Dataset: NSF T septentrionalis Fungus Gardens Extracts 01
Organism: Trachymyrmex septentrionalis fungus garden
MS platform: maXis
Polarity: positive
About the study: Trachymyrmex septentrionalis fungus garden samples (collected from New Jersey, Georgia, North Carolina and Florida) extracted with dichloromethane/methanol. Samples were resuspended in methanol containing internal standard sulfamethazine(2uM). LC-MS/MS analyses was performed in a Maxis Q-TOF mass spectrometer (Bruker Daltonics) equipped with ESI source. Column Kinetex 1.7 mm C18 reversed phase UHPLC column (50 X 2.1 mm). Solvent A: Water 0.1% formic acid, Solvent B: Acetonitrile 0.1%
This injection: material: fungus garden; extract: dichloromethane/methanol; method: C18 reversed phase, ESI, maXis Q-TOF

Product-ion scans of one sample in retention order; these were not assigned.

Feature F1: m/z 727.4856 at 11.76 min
727.4786 999
725.5402 72
725.3674 26
725.0032 62
723.6169 36
712.5670 26
711.4717 50
707.5031 44
706.5076 23
691.4694 34
686.5321 30
685.4127 52
671.4614 50
619.3926 25
607.3845 43
568.3572 71
562.2380 71
538.3489 62
533.4702 47
529.0520 45
508.3380 28
417.2476 65
404.2744 65
334.2096 49
323.0646 48
283.2664 46
269.1530 46
265.2503 46
215.0491 43
203.1464 185

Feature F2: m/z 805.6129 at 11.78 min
805.6130 999
803.6161 30
789.5021 37
788.4865 130
787.4855 214
786.6564 17
776.2162 19
747.4993 23
733.4183 17
711.4464 22
710.4355 37
709.4359 98
685.4314 40
684.4210 200
683.4203 240
663.3403 19
662.3456 24
623.4935 23
607.3733 24
606.3929 16
605.4078 27
584.2983 17
583.3047 19
579.3632 31
559.2790 40
558.3102 18
557.3009 16
506.3354 18
400.4089 23
354.1093 39
308.2592 20
307.2622 36
284.2682 36
283.2639 69
274.1064 26
235.1238 19

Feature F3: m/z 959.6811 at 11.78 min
957.6397 121
956.7095 59
922.6300 51
904.7925 44
904.7415 88
903.7275 296
902.7286 599
902.0157 44
901.7238 999
900.6312 48
778.5947 40
688.4832 42
683.4031 44
623.5045 54
621.4803 44
599.4932 63
586.4095 43
554.4038 44
440.3239 52
314.0890 48
313.1003 92
312.0944 54
311.2879 75
311.0983 41
310.3090 57
309.2776 572
308.2629 65
307.2619 121
263.2327 39
240.0745 117
239.0999 54
239.0732 94
238.0778 420
237.0776 332
225.0381 42
224.0618 53

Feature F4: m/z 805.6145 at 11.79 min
805.6131 999
804.0967 20
803.6389 25
803.2308 21
802.6192 22
789.5053 43
788.5812 27
788.4827 80
787.4828 272
750.6441 17
749.4898 18
747.4836 42
711.4456 32
710.4400 33
709.4316 85
685.4250 79
684.4236 153
683.5442 21
683.4216 319
663.3628 25
662.3575 42
661.3227 19
624.5128 24
601.5220 26
584.3027 23
583.2925 20
580.3771 22
579.3693 26
558.2905 42
557.2958 75
392.1612 21
341.1254 18
313.1982 27
307.2633 44
284.2723 36
202.1187 20

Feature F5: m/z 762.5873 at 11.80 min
762.5927 999
758.6129 53
737.5095 43
721.0417 48
719.5581 77
719.5117 45
706.5054 39
705.5059 122
652.4655 52
651.4725 130
650.4587 233
632.4428 45
606.4692 91
605.4620 82
600.5094 65
548.3880 47
538.3264 55
523.2899 40
495.3519 61
454.2947 71
453.2225 55
424.2070 61
409.2028 86
334.1239 91
319.1742 45
307.1002 42
306.1254 66
299.0603 68
288.1239 63
285.1435 47
269.2451 63
260.1216 50
232.1799 81
227.1018 73
192.0134 64
184.0751 62

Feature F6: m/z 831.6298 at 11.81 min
831.6275 999
721.4903 42
719.4757 26
707.4968 24
706.5095 26
705.5309 34
689.4180 24
683.4308 40
635.4874 27
588.3574 45
584.2733 25
557.2770 28
550.0190 27
549.3827 24
534.8350 26
432.1415 26
416.0408 30
377.1771 23
373.0931 30
359.0352 52
357.0582 35
355.0649 53
309.2852 42
308.2701 56
300.0595 35
285.0948 85
285.0159 53
283.2383 34
267.0843 70
249.0683 26
240.1037 27
238.1609 27
223.1026 29
203.0698 29
199.0605 29
195.0939 29

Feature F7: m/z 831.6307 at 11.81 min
831.6305 999
829.6440 11
829.2415 9
808.0100 10
787.4822 30
773.6004 11
765.8495 10
761.4816 10
706.4899 10
705.5081 18
683.4379 19
656.4335 12
579.3673 10
551.3949 10
513.3347 10
461.9385 10
429.2004 10
369.1387 11
361.0299 17
356.0637 10
355.0722 19
310.2811 28
309.2770 40
308.2646 18
307.2593 41
305.1514 12
299.1931 10
299.0630 17
296.1084 12
285.0956 65
285.0096 14
279.2451 10
267.0835 45
239.0996 15
221.0844 19
170.9974 9

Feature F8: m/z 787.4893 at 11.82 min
785.5696 351
785.4922 285
785.4283 108
785.1229 97
784.6219 101
784.5268 205
784.2045 223
784.0437 174
783.8784 190
728.4878 89
725.4706 176
710.4432 197
709.4339 503
685.4425 85
684.4248 477
683.4197 999
631.6317 122
617.4754 106
606.3727 110
604.3335 84
583.2968 92
579.3544 216
575.4906 174
559.2786 108
558.2887 148
557.2761 341
533.4067 120
453.2135 106
431.3617 132
431.1251 110
423.3559 108
403.3158 130
392.3024 94
385.2298 172
353.0959 124
184.0730 468

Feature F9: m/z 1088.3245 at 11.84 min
504.1116 57
503.1106 79
489.0605 53
447.1235 74
446.1219 44
445.1164 112
432.0912 56
431.0831 199
430.0927 135
429.0884 388
417.0428 39
373.0953 126
372.1035 136
371.0993 391
361.0174 38
360.0275 76
359.0302 372
358.0663 61
357.0729 149
356.0727 273
355.0713 999
341.0221 56
311.0997 102
304.0290 38
301.0534 55
300.0659 89
299.0594 342
285.0117 100
283.0518 74
282.0607 48
281.0525 117
239.0895 103
238.0793 161
237.0790 317
223.0616 50
221.0849 40

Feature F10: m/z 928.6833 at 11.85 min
928.6841 999
926.7101 167
926.6604 151
925.7910 54
925.6009 52
924.7640 46
909.6762 45
874.0990 46
869.6854 84
868.6577 72
863.7300 65
683.4227 58
613.5133 62
577.3325 42
506.3430 41
500.2602 42
432.3672 94
430.0943 57
406.3733 55
395.2468 41
382.1786 48
381.1682 76
378.1599 63
362.1652 91
360.0259 70
359.0338 47
357.0637 47
351.2688 63
344.1498 42
343.1169 56
343.0221 54
315.0909 63
313.0937 171
299.0690 52
295.0833 67
249.0826 123

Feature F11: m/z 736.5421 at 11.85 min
734.5202 86
734.4871 110
734.4319 92
733.6731 88
733.5496 89
733.4521 89
733.4169 104
722.5214 157
720.5286 503
719.5146 999
719.4621 82
709.5035 139
669.4919 106
665.5529 86
615.4954 138
598.3855 94
594.3857 128
593.3640 398
581.3636 124
581.3088 107
580.3573 125
579.3566 101
569.4335 92
497.4427 113
484.5022 88
468.2471 89
454.2246 225
453.2238 382
369.3463 122
319.3112 128
315.1609 128
312.2996 104
281.7020 88
277.2325 116
272.1110 201
271.1073 216

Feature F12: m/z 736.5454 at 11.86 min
734.4832 115
733.6541 72
733.4842 56
733.0403 73
732.7321 56
732.6547 54
725.3845 51
721.7330 56
721.5227 194
720.5159 593
719.6115 28
719.5158 999
718.2380 33
708.0334 61
659.4395 53
594.2798 30
593.3771 295
580.3795 70
580.3508 91
579.3618 179
493.3857 55
489.1572 55
476.4352 105
471.7564 29
467.2343 123
455.2265 52
453.2122 44
419.2812 74
391.2085 61
327.1834 99
327.1027 64
301.1609 69
247.2007 66
247.0905 58

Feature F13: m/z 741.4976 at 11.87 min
741.4968 999
739.6910 28
738.7664 27
738.0257 19
721.5122 67
720.5251 111
720.4579 39
682.6494 33
651.4283 20
643.4686 29
612.5775 37
597.5015 51
595.3848 15
594.3984 37
594.3743 39
580.4218 33
580.3622 17
575.7404 20
575.5157 22
551.5324 56
500.4431 55
406.2669 40
392.1929 22
390.2763 18
373.3526 44
363.1866 40
359.2019 22
335.1819 42
319.1505 35
299.1608 44
265.0326 63
233.1731 43

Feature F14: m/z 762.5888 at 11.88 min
762.5914 999
760.7668 58
760.4792 48
759.7104 30
759.5947 30
744.3325 36
733.4591 36
721.5399 36
719.5215 61
665.4775 39
651.4631 76
650.4578 116
643.3812 29
630.5117 34
599.5021 52
577.0127 36
539.3530 32
538.3352 52
524.9086 45
522.3264 32
436.2679 37
426.8672 35
418.2658 67
408.4507 28
390.1856 37
377.2398 51
363.2035 29
362.1953 71
360.0261 61
347.9668 59
308.2654 67
271.1122 36
245.0960 32
186.0782 52
184.0710 155
181.1215 56

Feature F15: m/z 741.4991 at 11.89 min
741.4958 999
739.5546 24
739.4782 22
739.4225 36
738.4462 36
724.5998 34
722.5220 23
721.5561 38
600.4910 24
599.5060 29
594.3922 48
589.4743 30
580.3515 30
577.5213 46
576.5662 51
529.3472 44
494.3112 42
346.2342 60
311.2167 47
300.1420 38
192.0984 20

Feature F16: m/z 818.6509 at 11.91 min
818.6497 999
814.5529 16
787.0542 15
783.5777 15
765.7093 25
708.5223 52
707.5298 105
706.6642 20
706.5253 254
663.5424 39
662.5391 32
594.4040 76
583.2932 16
579.3853 17
576.3821 32
550.4127 15
548.3995 28
545.3707 25
530.3682 17
504.4014 29
482.2786 21
464.2651 17
446.2548 36
433.3237 17
433.2314 17
391.1714 16
373.2496 16
372.2519 32
352.1355 17
346.2700 15
334.1238 20
329.1560 16
306.1330 18
267.1351 20
217.1588 17
191.1404 16

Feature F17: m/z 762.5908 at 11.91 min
762.5851 999
760.5755 65
760.1889 44
759.5984 82
759.5408 82
756.9085 62
746.2678 126
727.4256 96
720.5192 111
719.5153 82
664.5478 73
650.5119 88
650.4652 334
623.5045 44
623.3449 74
608.4821 114
606.4786 64
593.4427 62
579.3632 104
567.5105 59
502.3295 72
495.3315 99
482.2662 66
458.1596 69
426.2097 79
409.2051 82
378.2737 82
353.2904 108
308.2607 122
301.1531 111
300.2930 68
288.1139 90
269.2428 77
200.1051 82
184.0718 325
163.0381 131

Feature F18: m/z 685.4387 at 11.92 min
685.4286 999
683.6266 38
665.4547 82
643.6655 89
614.4191 65
565.4086 97
531.3784 89
517.2834 76
506.3398 258
505.3305 227
430.0908 87
429.3309 117
385.3287 131
384.3218 122
361.0279 176
360.0270 109
359.0314 117
323.1334 103
319.2681 93
315.2361 45
309.2772 125
299.1655 66
283.0514 101
268.9789 103
263.0295 90
207.0289 98

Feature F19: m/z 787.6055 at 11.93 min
787.6058 999
786.0506 10
785.5782 8
785.5294 6
784.5809 6
784.5378 15
784.2080 9
783.8511 9
783.5302 13
740.4324 7
717.4853 6
710.4428 8
685.4507 8
684.4222 16
671.5515 6
661.3337 7
606.3729 6
605.3609 7
603.3300 7
589.3645 11
579.3594 7
575.4979 7
557.2822 6
480.2556 8
468.3070 10
457.1440 7
431.1377 8
353.2235 6
314.1333 6
310.2870 24
309.1058 11
308.1001 7
267.0297 7
241.1016 7
185.1462 10
184.0740 49

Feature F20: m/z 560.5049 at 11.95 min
560.5052 999
558.5525 289
558.5132 100
540.5367 62
530.5129 76
473.4756 100
461.3529 96
400.0198 88
325.3130 147
312.3233 95
282.2770 133
275.1354 118
254.2581 186
252.0434 71

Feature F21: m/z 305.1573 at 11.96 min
305.1553 999
303.1616 62
303.1359 140
212.2343 104
208.0685 54
205.8618 65
185.1013 105
181.0946 54

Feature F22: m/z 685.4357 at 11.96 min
685.4362 999
683.5395 23
682.6177 34
682.3939 54
670.4030 39
669.6450 42
621.5114 50
608.3872 82
552.3336 78
548.3309 71
529.4982 36
517.7860 27
515.4733 34
505.4084 92
505.3504 31
495.0237 52
446.3473 54
434.2744 48
433.0852 68
427.3221 48
427.1939 42
401.9730 51
363.0312 65
359.0325 93
357.0705 55
355.0641 42
349.7074 78
343.0133 53
342.0241 51
341.0115 48
324.9996 45
324.2178 22
313.3044 45
299.2640 46
223.0633 51
201.0348 32

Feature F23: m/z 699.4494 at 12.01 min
699.4505 999
697.4249 41
690.6017 23
682.8177 25
679.4609 42
678.5491 23
644.3445 24
607.3689 22
599.4875 27
598.4744 44
592.5980 35
580.5263 26
577.4962 34
563.3711 20
554.5326 20
543.5327 29
539.3159 29
538.3312 22
529.1617 27
505.3332 26
496.3384 23
449.3759 19
430.2429 33
429.2700 25
408.2645 34
390.2563 21
338.2427 23
331.2063 25
311.2959 21
297.2803 93
265.1386 23
258.1985 31
226.0473 22

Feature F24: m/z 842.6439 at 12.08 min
842.6480 999
840.6298 223
839.6388 44
781.5659 72
780.5385 64
774.5100 36
740.4263 103
739.4310 89
731.5231 53
730.5145 72
721.4874 51
627.3807 42
625.5235 40
617.2575 33
608.1732 32
599.5008 36
598.6130 37
597.5008 38
597.4735 35
576.5032 32
560.3268 30
558.4581 32
546.8229 47
509.1347 37
477.3418 51
443.2520 50
441.2332 31
349.2007 35
318.1398 37
274.1243 34
264.0149 34
253.0959 32
236.0246 83
191.1232 40
182.1825 32
176.0907 31

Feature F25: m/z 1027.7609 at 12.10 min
1027.7588 999
1025.8551 23
1025.7227 45
1025.6555 40
1024.8306 34
1024.6505 29
1012.6013 23
1008.6854 26
972.6773 22
958.6389 26
957.6567 30
952.1613 23
903.7689 37
902.7231 74
901.7116 42
865.7242 29
858.5397 22
807.5675 25
806.5615 34
795.5958 26
781.5687 26
732.4811 23
659.0818 30
658.5095 25
645.3514 22
621.4716 31
398.3280 24
392.9201 39
353.3159 21
311.2939 29
310.2823 70
309.2759 102
286.9924 29
284.2617 112
283.2654 120
283.0198 39

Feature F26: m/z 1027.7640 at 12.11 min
1027.7643 999
1025.6711 41
971.6707 88
959.4235 42
957.6576 37
902.7303 57
901.7215 51
900.5167 37
881.5063 37
859.5138 49
795.4964 35
777.4884 43
763.4936 38
762.4970 64
670.0533 54
661.7683 40
644.1674 40
602.8500 51
597.4880 38
576.5098 50
555.7605 47
496.9486 93
460.7359 38
447.2478 84
395.7429 36
392.7904 58
354.3072 37
349.3001 37
311.2849 64
310.2733 35
297.9443 63
286.9958 49
284.2659 67
283.2611 37
283.0194 122
206.8980 42

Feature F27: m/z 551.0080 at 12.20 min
545.9661 817
535.7124 531
535.6773 523
527.9860 531
502.6891 571
502.3277 491
500.0813 595
490.4960 484
488.9566 919
474.1378 690
473.0330 531
463.6752 531
463.4727 999
456.9479 491
454.4862 523
453.9762 507
450.3141 563
441.4887 642
437.8990 912
425.4938 507
424.4794 729
424.4553 626
415.9707 658
399.4584 714
398.9704 706
396.8631 682
392.8830 912
338.1766 991
334.0896 460
297.9838 840
289.8472 619
258.9851 642
248.9016 547

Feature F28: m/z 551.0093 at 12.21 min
524.9489 365
495.9763 461
481.4970 492
473.9545 340
473.4647 330
471.9845 335
452.8450 330
441.4917 426
441.4678 396
438.7812 370
432.4597 527
431.4942 355
423.1527 441
422.9404 756
415.9825 340
404.4612 999
395.8477 446
395.4536 396
393.9142 533
388.8132 492
372.8130 385
367.9503 467
367.4547 654
342.9301 461
338.1509 375
338.0175 416
334.7282 370
288.0046 396
245.8738 380
236.9609 350
226.8851 456
205.9168 335
203.0258 416

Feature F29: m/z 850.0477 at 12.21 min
815.4520 129
808.9600 108
808.3201 82
807.9906 999
799.6312 68
764.9197 125
751.4301 85
726.5789 74
724.5513 84
690.0460 74
654.8569 91
635.5760 77
626.0056 76
602.6131 70
601.0624 65
600.1649 110
593.5500 68
589.5154 69
580.5247 59
576.6703 87
576.5030 186
565.1564 63
563.8672 85
557.7597 119
551.5899 65
525.2038 149
525.0695 61
503.0518 96
502.6622 78
422.8426 60
331.1130 76
323.2596 75
296.8278 74
281.1699 76
248.9478 112
198.9220 97

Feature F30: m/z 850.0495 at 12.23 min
818.5748 59
813.9671 58
813.0081 72
808.9943 112
808.1752 68
808.0032 999
800.1052 75
770.7585 60
766.9138 59
755.8916 58
754.6021 58
712.1716 54
709.6758 92
698.4230 75
677.0028 57
676.7222 80
670.5361 84
654.1616 60
612.7764 67
610.8499 83
603.2736 55
575.5040 56
558.3647 67
552.6390 108
543.9496 83
534.6420 91
508.8065 68
496.2119 92
442.9907 59
430.7350 66
370.3681 58
328.9814 68
324.9130 63
266.9099 81
250.9349 86
246.9112 75

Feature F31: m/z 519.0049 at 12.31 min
512.5266 384
509.9254 277
505.6721 274
498.4899 277
496.6501 380
495.1409 320
480.9990 476
480.4851 434
454.7327 306
451.4860 807
442.4820 604
436.6777 284
426.4718 341
424.4692 999
423.4763 544
420.2578 522
419.7418 299
404.4855 320
395.4854 359
394.2350 547
386.9810 590
386.7950 302
380.8970 316
377.9722 366
368.9767 590
366.8945 366
364.9816 277
359.7890 288
343.7732 277
335.1698 302
318.8001 299
316.8777 288
312.9652 356
302.8195 320
214.9207 522
212.8299 441

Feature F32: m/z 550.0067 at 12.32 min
542.6210 277
531.4988 285
523.8825 420
521.3951 314
510.9666 379
507.1371 334
497.7501 396
484.8646 281
481.1192 302
479.4702 416
469.6989 318
463.4817 387
461.9518 351
460.6993 322
455.2260 457
452.9390 298
451.6899 359
449.7534 387
424.4754 999
423.4965 383
421.5050 514
399.9593 306
387.2644 334
365.7627 326
344.0356 347
321.2073 314
315.8151 396
232.9298 277

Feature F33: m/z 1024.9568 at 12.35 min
1024.9637 70
1011.9523 94
1011.9104 67
1005.9948 141
1005.9537 152
1004.9453 92
1003.9320 438
1003.0778 65
1002.9426 249
1001.9499 999
995.9398 84
989.9637 75
985.9236 138
984.9462 195
983.9637 316
983.9296 278
943.9961 157
934.5080 73
922.0031 108
921.7817 95
884.3976 69
868.6242 72
828.0849 113
817.5228 66
784.9136 89
749.0276 65
723.3763 112
707.8696 120
630.1640 63
513.0265 68
463.7766 71
453.9493 88
346.9262 101
316.7911 68
266.9147 73
230.8786 82

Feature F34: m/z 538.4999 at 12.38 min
514.9998 487
509.7073 563
507.8649 492
506.2031 415
494.1238 425
491.2703 440
488.4743 481
487.7964 400
486.2874 579
477.2131 348
475.1309 753
459.1425 415
447.0069 374
442.4784 353
433.4706 379
424.4691 620
422.2035 707
421.4937 492
416.7877 681
416.7271 446
415.8273 379
413.9058 384
403.2164 507
402.9565 476
402.7953 364
396.2518 348
386.4755 999
384.2885 359
358.9976 451
354.8501 348
327.9687 835
321.8780 405
298.9183 405
267.1550 559
214.9157 569
170.9435 471

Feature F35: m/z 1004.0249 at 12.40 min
1001.9477 76
1000.6911 40
997.9290 38
995.9606 35
993.0038 39
983.9717 36
944.9983 117
944.4138 42
944.3690 44
943.9878 999
937.1577 49
923.2804 57
923.0134 33
922.0144 99
886.0558 38
876.4216 46
866.0386 54
816.5668 38
814.7162 54
814.4058 59
811.5692 42
807.7314 46
806.5245 59
758.5640 38
741.2406 49
737.0259 74
732.5371 57
720.0767 39
718.1218 47
716.6064 60
701.5461 51
656.1515 33
628.7438 60
443.2752 66
359.0949 52
278.8254 35

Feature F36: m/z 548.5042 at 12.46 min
545.9649 517
529.7009 914
524.7225 483
510.0107 872
488.4764 914
481.4784 813
471.9867 550
470.9826 830
466.8455 559
454.9300 491
452.9501 508
448.9259 872
441.4981 593
433.8388 550
431.9962 719
426.4728 880
425.7302 643
424.4816 542
411.8555 855
405.2762 593
403.2230 491
391.9773 567
385.4643 610
384.8336 576
379.9187 542
356.8571 999
355.1846 593
337.1165 525
319.9971 855
210.9690 940

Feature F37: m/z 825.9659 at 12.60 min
825.9697 999
823.2123 55
822.0095 87
821.9129 64
752.8435 124
693.9995 57
677.9677 55
676.4228 84
621.6324 52
609.2490 101
597.9605 98
581.9415 72
576.0250 61
569.2374 43
536.7177 81
384.9182 87

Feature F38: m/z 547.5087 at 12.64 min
545.9466 303
527.1495 193
526.2777 234
511.9810 241
497.7893 469
493.9193 344
482.8585 234
480.4832 999
480.1522 407
476.0534 193
455.8220 344
454.7968 234
454.0117 730
452.3264 661
441.5049 448
441.0157 441
434.9077 358
433.9323 379
421.1893 317
411.9381 462
409.7348 503
404.7783 289
350.8016 420
350.3979 531
342.0727 220
340.2230 255
314.0660 338
261.9194 338
246.9156 310

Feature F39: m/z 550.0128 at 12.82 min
546.9520 705
532.3258 588
526.9924 999
523.9591 771
516.2772 426
493.1542 595
492.1850 426
490.8478 419
489.2607 478
471.9920 558
454.4710 338
435.9397 514
425.8435 382
421.4774 830
412.7849 323
404.4861 602
402.2621 397
389.9826 470
374.8897 536
361.8898 573
360.0039 749
359.2445 492
333.9766 602
333.1425 470
319.1967 419
307.9676 441
306.8799 485
272.3151 602
247.9661 220
246.8968 463
185.9958 632

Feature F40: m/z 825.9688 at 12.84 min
825.9620 999
823.0336 39
784.8286 49
768.8979 71
710.3649 126
708.6868 64
694.7612 55
686.0239 134
680.6521 64
659.1808 62
642.1942 126
606.8000 69
590.7933 102
586.8423 129
580.8589 120
559.1107 76
532.8233 129
525.1187 50
521.6754 99
517.8632 69
502.8963 74
491.3780 123
476.9976 105
411.9324 76
382.7164 59
357.9022 71
291.9453 81
216.9087 84
